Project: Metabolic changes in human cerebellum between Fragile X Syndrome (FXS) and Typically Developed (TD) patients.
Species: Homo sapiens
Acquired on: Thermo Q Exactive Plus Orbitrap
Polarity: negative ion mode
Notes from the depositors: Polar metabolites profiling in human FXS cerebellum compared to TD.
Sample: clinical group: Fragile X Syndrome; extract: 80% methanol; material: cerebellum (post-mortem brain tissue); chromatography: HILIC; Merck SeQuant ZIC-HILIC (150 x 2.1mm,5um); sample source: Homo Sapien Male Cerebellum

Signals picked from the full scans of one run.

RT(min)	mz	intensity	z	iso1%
4.50	233.972	2.1e4	-	-
4.50	99.007	1.8e4	-	-
4.53	188.056	4.5e4	-	-
4.53	156.920	3.0e4	-	-
4.53	318.029	2.0e5	1	15
4.55	112.050	1.9e5	-	-
4.56	281.099	1.1e5	-	-
4.58	150.066	1.3e5	-	-
4.58	131.035	1.2e5	-	-
4.58	98.023	1.2e5	-	-
4.58	146.035	4.6e4	-	-
4.58	152.071	2.5e4	-	-
4.58	199.097	1.8e4	-	-
4.58	136.039	1.8e4	-	-
4.60	121.028	2.0e5	-	-
4.60	122.966	2.6e4	-	-
4.60	113.023	1.8e4	-	-
4.63	133.991	2.0e5	-	-
4.63	93.000	2.0e4	-	-
4.65	355.188	3.0e4	-	-
4.65	84.950	2.5e4	-	-
4.65	230.841	1.8e4	-	-
4.67	82.953	6.4e4	-	-
4.67	211.976	5.6e4	-	-
4.67	167.931	3.3e4	-	-
4.67	190.848	2.4e4	-	-
4.67	116.923	2.0e4	-	-
4.67	708.350	1.7e4	-	-
4.70	113.054	2.0e4	-	-
4.72	131.035	1.6e5	-	-
4.72	133.051	1.4e5	-	-
4.72	101.060	1.3e5	-	-
4.72	107.043	1.3e5	-	-
4.72	118.040	1.1e5	-	-
4.72	162.066	1.0e5	-	-
4.72	120.065	9.6e4	-	-
4.72	161.082	4.5e4	-	-
4.72	200.094	4.5e4	-	-
4.72	160.051	4.5e4	-	-
4.72	202.073	4.3e4	-	-
4.72	152.046	4.3e4	-	-
4.72	93.008	4.1e4	-	-
4.72	134.071	4.0e4	-	-
4.72	210.078	4.0e4	-	-
4.72	133.040	3.9e4	-	-
4.72	108.055	3.8e4	-	-
4.72	146.035	3.8e4	-	-
4.72	166.017	3.5e4	-	-
4.72	166.061	3.4e4	-	-
4.72	191.093	3.3e4	-	-
4.72	203.093	2.9e4	-	-
4.72	162.077	2.5e4	-	-
4.72	178.061	2.4e4	-	-
4.72	252.100	2.3e4	-	-
4.72	218.969	2.2e4	-	-
4.72	119.060	2.2e4	-	-
4.72	223.073	1.9e4	-	-
4.72	229.084	1.9e4	-	-
4.73	241.084	2.0e4	-	-
4.73	243.100	1.8e4	-	-
4.75	130.050	1.3e5	-	-
4.75	133.059	3.8e4	-	-
4.75	173.117	2.6e4	-	-
4.75	127.050	2.4e4	-	-
4.75	327.024	2.0e4	-	-
4.75	199.097	2.0e4	-	-
4.75	183.138	1.8e4	-	-
4.77	90.922	1.3e5	-	-
4.77	181.050	9.3e4	-	-
4.77	85.998	5.7e4	-	-
4.77	130.086	3.6e4	-	-
4.80	84.008	2.0e5	-	-
4.80	75.007	1.2e5	-	-
4.80	149.046	4.7e4	-	-
4.80	132.899	3.3e4	-	-
4.80	249.049	2.5e4	-	-
4.80	207.139	2.4e4	-	-
4.80	139.050	2.4e4	-	-
4.80	196.062	2.3e4	-	-
4.80	555.239	2.4e4	-	-
4.82	279.039	4.8e4	1	15
4.82	100.932	4.3e4	-	-
4.82	144.066	3.6e4	-	-
4.82	107.049	2.6e4	-	-
4.82	146.060	2.0e4	-	-
4.82	283.987	1.9e4	-	-
4.85	87.044	1.2e5	-	-
4.85	238.002	4.5e4	1	6
4.85	281.992	4.0e4	-	-
4.85	147.044	3.3e4	-	-
4.85	263.997	3.2e4	-	-
4.85	378.062	2.9e4	1	31
4.85	408.142	2.8e4	1	23
4.85	97.028	2.6e4	-	-
4.85	569.254	2.5e4	1	32
4.85	169.086	2.2e4	-	-
4.85	133.065	1.9e4	-	-
4.85	305.037	1.8e4	-	-
4.85	342.988	5.9e4	1	22
4.85	362.000	3.8e4	-	-
4.87	99.019	1.9e5	-	-
4.87	82.040	1.7e5	-	-
4.87	130.040	1.6e5	-	-
4.87	110.035	1.5e5	-	-
4.87	147.067	1.5e5	-	-
4.87	107.024	1.5e5	-	-
4.87	175.062	1.4e5	-	-
4.87	108.019	1.3e5	-	-
4.87	138.066	1.3e5	-	-
4.87	95.024	1.3e5	-	-
4.87	111.055	1.3e5	-	-
4.87	125.035	1.2e5	-	-
4.87	177.077	1.1e5	-	-
4.87	190.072	8.2e4	-	-
4.87	97.039	7.9e4	-	-
4.87	173.046	7.3e4	-	-
4.87	216.088	7.2e4	-	-
4.87	146.071	7.1e4	-	-
4.87	184.062	6.7e4	-	-
4.87	225.089	6.3e4	-	-
4.87	265.044	6.0e4	-	-
4.87	201.077	6.0e4	-	-
4.87	113.034	5.5e4	-	-
4.87	178.017	5.5e4	-	-
4.87	115.050	5.2e4	-	-
4.87	165.077	5.2e4	-	-
4.87	239.105	4.4e4	-	-
4.87	228.089	4.1e4	-	-
4.87	151.050	3.6e4	-	-
4.87	116.034	3.5e4	-	-
4.87	153.030	3.3e4	-	-
4.87	242.104	3.2e4	-	-
4.87	232.084	3.2e4	-	-
4.87	100.003	2.9e4	-	-
4.87	229.084	2.9e4	-	-
4.87	241.084	2.7e4	-	-
4.87	138.019	2.5e4	-	-
4.87	137.891	2.4e4	-	-
4.87	269.116	2.2e4	-	-
4.87	240.088	2.2e4	-	-
4.87	213.143	1.9e4	-	-
4.87	168.102	1.9e4	-	-
4.87	257.116	1.9e4	-	-
4.87	583.270	1.9e4	-	-
4.89	214.898	2.3e4	-	-
4.92	245.078	4.2e4	-	-
4.94	101.060	1.4e5	-	-
4.94	103.039	1.1e5	-	-
4.94	131.035	7.5e4	-	-
4.94	156.920	2.4e4	-	-
4.94	156.066	2.3e4	-	-
4.94	201.113	2.1e4	-	-
4.94	172.105	2.0e4	-	-
4.94	93.000	1.9e4	-	-
4.94	141.055	1.8e4	-	-
4.97	173.092	4.6e4	-	-
4.97	169.086	1.8e4	-	-
4.99	179.906	1.7e4	-	-
5.02	151.039	2.0e4	-	-
5.02	253.131	2.0e4	-	-
5.04	139.006	2.4e4	-	-
5.06	201.906	1.0e5	-	-
5.09	122.035	2.0e5	-	-
5.09	220.008	2.0e5	-	-
5.09	150.066	1.9e5	-	-
5.09	162.066	1.9e5	-	-
5.09	123.055	1.9e5	-	-
5.09	189.077	1.8e5	-	-
5.09	198.078	1.7e5	-	-
5.09	144.056	1.6e5	-	-
5.09	172.062	1.4e5	-	-
5.09	187.062	1.4e5	-	-
5.09	173.082	1.4e5	-	-
5.09	124.050	1.4e5	-	-
5.09	202.073	1.3e5	-	-
5.09	173.046	1.3e5	-	-
5.09	149.046	1.3e5	-	-
5.09	210.078	1.3e5	-	-
5.09	177.077	1.3e5	-	-
5.09	216.089	1.3e5	-	-
5.09	146.071	1.2e5	-	-
5.09	225.089	1.1e5	-	-
5.09	121.040	1.1e5	-	-
5.09	212.094	1.1e5	-	-
5.09	213.089	1.0e5	-	-
5.09	160.051	1.0e5	-	-
5.09	146.035	1.0e5	-	-
5.09	183.067	1.0e5	-	-
5.09	110.035	1.0e5	-	-
5.09	161.046	9.5e4	-	-
5.09	184.062	9.4e4	-	-
5.09	201.078	9.4e4	-	-
5.09	274.949	8.0e4	-	-
5.09	200.093	7.6e4	-	-
5.09	228.089	7.6e4	-	-
5.09	125.035	7.4e4	-	-
5.09	164.046	7.2e4	-	-
5.09	165.077	6.9e4	-	-
5.09	133.040	6.9e4	-	-
5.09	161.082	6.6e4	-	-
